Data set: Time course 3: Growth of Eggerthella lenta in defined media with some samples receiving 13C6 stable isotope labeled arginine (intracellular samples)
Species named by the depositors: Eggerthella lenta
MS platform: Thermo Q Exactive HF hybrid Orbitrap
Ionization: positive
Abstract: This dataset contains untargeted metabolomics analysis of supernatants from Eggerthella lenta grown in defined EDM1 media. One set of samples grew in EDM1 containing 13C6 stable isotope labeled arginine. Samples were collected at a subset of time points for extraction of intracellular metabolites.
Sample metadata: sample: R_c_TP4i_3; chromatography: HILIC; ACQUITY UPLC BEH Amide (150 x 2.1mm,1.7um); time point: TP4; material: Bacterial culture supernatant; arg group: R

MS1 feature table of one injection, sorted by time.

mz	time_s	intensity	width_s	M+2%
166.0977	69	2.7e5	2	-
192.1383	69	2.6e5	254	-
196.1793	69	2.2e5	7	-
113.0710	69	1.3e5	13	-
136.0758	69	1.1e5	13	-
336.3261	69	1.1e5	2	-
198.1768	70	2.4e5	2	-
148.1333	70	2.3e5	6	-
89.1074	70	1.2e5	10	-
144.9754	70	2.8e5	5	-
252.9727	70	1.3e5	3	-
198.1491	70	1.3e5	3	-
96.0445	70	8.8e4	6	-
355.8765	70	3.7e5	5	-
319.1804	70	2.8e5	2	-
158.1541	70	8.7e4	4	-
235.0262	71	1.3e5	7	-
394.9077	71	1.0e5	2	-
286.2742	71	6.1e5	8	-
214.0296	71	3.9e5	3	-
182.9691	71	1.7e5	4	-
120.1035	71	1.4e5	10	-
127.9795	71	1.1e5	7	-
70.9419	71	1.1e5	4	-
266.2592	71	1.0e5	13	-
119.0897	71	9.7e4	5	-
218.1537	71	9.6e4	5	-
172.9566	72	6.1e5	9	-
108.0809	72	5.4e5	3	-
160.9646	72	3.3e5	6	-
129.9587	72	3.0e5	36	-
130.9666	72	2.3e5	14	-
233.9151	72	1.4e5	8	-
235.9135	72	1.3e5	8	-
197.0013	72	1.2e5	14	-
99.9692	72	1.2e5	7	-
277.8603	72	1.2e5	7	-
200.1917	72	1.1e5	48	-
462.7275	72	1.1e5	5	-
410.8033	72	1.0e5	7	-
177.9799	72	9.9e4	5	-
201.9762	72	9.4e4	9	-
233.1219	72	9.1e4	7	-
133.9270	72	9.1e4	5	-
117.9596	72	8.2e4	27	-
579.7489	72	6.6e4	5	-
378.8134	73	2.3e5	6	-
127.9677	73	1.2e5	13	-
537.7272	73	1.0e5	7	-
404.8160	73	1.0e5	5	-
400.8222	73	9.8e4	8	-
99.9481	73	8.4e4	4	-
151.1312	73	7.5e4	14	-
87.0041	73	1.8e5	5	-
287.9079	73	1.1e5	8	-
651.6798	73	1.1e5	6	-
363.7898	73	1.1e5	6	-
539.7254	73	1.1e5	6	-
393.7948	73	8.0e4	6	-
365.8002	73	7.2e4	3	-
82.2276	73	6.8e4	9	-
327.9184	74	4.5e5	6	-
99.5124	74	4.5e5	5	-
418.9628	74	4.5e5	2	-
154.9904	74	4.2e5	5	-
158.9489	74	3.9e5	8	-
168.1579	74	3.0e5	43	-
144.9757	74	2.6e5	17	-
97.5144	74	2.5e5	5	-
115.9795	74	1.8e5	5	-
110.5219	74	1.7e5	7	-
258.8862	74	1.5e5	7	-
98.0137	74	1.5e5	5	-
143.9810	74	1.4e5	8	-
304.9029	74	1.2e5	7	-
174.1279	74	1.1e5	30	-
290.8870	74	1.0e5	6	-
391.7961	74	9.9e4	4	-
117.1023	74	9.8e4	18	-
283.8984	74	9.1e4	5	-
297.9173	74	8.5e4	4	-
197.1669	74	7.1e4	12	-
76.0394	74	7.0e4	26	-
299.9130	74	5.8e5	5	-
128.9509	74	5.6e5	19	-
464.7231	74	4.6e5	5	-
224.0123	74	4.3e5	5	-
137.0002	74	3.7e5	17	-
201.9915	74	3.5e5	5	-
163.9907	74	3.1e5	5	-
131.9299	74	2.9e5	11	-
332.9114	74	2.8e5	16	-
174.9533	74	2.2e5	7	-
318.8869	74	2.1e5	6	-
316.7971	74	1.9e5	6	-
226.0122	74	1.8e5	4	-
313.9289	74	1.6e5	5	-
111.9846	74	1.6e5	6	-
109.0225	74	1.5e5	6	-
336.8031	74	1.5e5	6	-
122.9641	74	1.3e5	5	-
116.9517	74	1.2e5	10	-
362.8029	74	1.1e5	7	-
245.8657	74	1.1e5	8	-
71.9723	74	1.1e5	8	-
390.8379	74	1.0e5	4	-
247.8644	74	1.0e5	6	-
302.9162	74	1.0e5	6	-
337.1213	74	9.9e4	8	-
190.9787	74	9.8e4	10	-
228.0081	74	9.8e4	9	-
176.1033	74	9.3e4	8	-
368.7940	74	9.2e4	4	-
400.8456	74	8.9e4	5	-
259.8944	74	8.8e4	3	-
176.9597	74	8.7e4	5	-
503.7542	74	7.6e4	4	-
82.2290	74	6.9e4	5	-
99.0917	74	6.6e4	4	-
111.0203	75	3.9e5	5	-
400.9733	75	3.6e5	3	-
437.7962	75	2.7e5	2	-
505.7497	75	2.4e5	5	-
359.9465	75	2.4e5	3	-
99.0139	75	2.4e5	5	-
196.1804	75	2.2e5	5	-
112.0180	75	1.9e5	6	-
144.9770	75	1.7e5	6	-
232.0271	75	1.5e5	4	-
240.0318	75	1.4e5	2	-
90.5071	75	1.0e5	4	-
293.8824	75	9.7e4	6	-
197.9801	75	9.5e4	6	-
114.1133	75	2.3e5	4	-
114.0865	75	5.7e5	5	-
361.9083	75	3.9e5	2	-
114.0848	75	2.2e5	11	-
141.9693	75	1.5e5	12	-
309.2539	75	1.0e5	9	-
144.9923	75	8.3e4	19	-
212.1285	75	7.3e4	4	-
221.1746	76	8.4e4	4	-
114.0790	77	8.3e4	9	-
234.1152	77	6.7e4	21	-
141.9527	77	3.7e5	8	-
74.0940	77	2.4e5	12	-
196.1591	77	2.4e5	54	-
195.9936	77	1.4e5	40	-
140.9667	77	9.6e4	2	-
171.1856	77	8.0e4	12	-
156.1021	77	7.8e4	9	-
103.1312	77	7.6e4	33	-
105.0699	77	5.6e4	4	-
113.1074	78	5.3e5	48	-
74.0850	78	1.5e5	11	-
182.9402	78	1.2e5	16	-
213.1969	78	1.0e5	22	-
102.0550	78	9.4e4	13	-
214.0550	78	7.3e4	7	-
186.1684	78	7.0e4	4	-
95.0857	78	6.7e4	5	-
198.1769	78	2.6e5	13	-
408.7877	78	1.1e5	22	-
501.8069	78	1.1e5	5	-
198.1960	78	9.8e4	24	-
232.1133	78	8.7e4	6	-
167.0896	78	6.1e4	3	-
99.0554	78	5.4e4	4	-
139.9926	78	5.1e4	5	-
114.0866	79	5.7e5	6	-
114.0688	79	2.4e5	6	-
116.0981	79	1.4e5	10	-
156.9861	79	1.1e5	4	-
99.0999	79	9.9e4	26	-
170.1736	79	9.1e4	10	-
144.9504	79	6.9e4	22	-
223.0544	79	5.7e4	3	-
88.0951	79	5.1e4	2	-
80.0496	79	4.5e4	3	-
114.1148	79	1.9e5	6	-
116.0957	79	1.6e5	10	-
373.8871	79	1.2e5	5	-
223.1545	79	1.0e5	10	-
99.0136	79	9.2e4	5	-
99.9689	79	8.1e4	4	-
293.9999	79	6.8e4	2	-
103.9578	79	6.0e4	6	-
200.0742	79	5.0e4	14	-
355.8765	80	3.3e5	5	-
209.9459	80	2.6e5	5	-
464.8907	80	1.9e5	3	-
291.9991	80	1.7e5	5	-
394.9078	80	1.4e5	4	-
115.9595	80	1.3e5	5	-
248.9778	80	1.2e5	4	-
214.1191	80	1.1e5	5	-
114.0694	81	2.3e5	4	-
339.1372	81	8.2e4	2	-
113.7496	81	6.4e4	6	-
228.1790	82	1.3e5	6	-
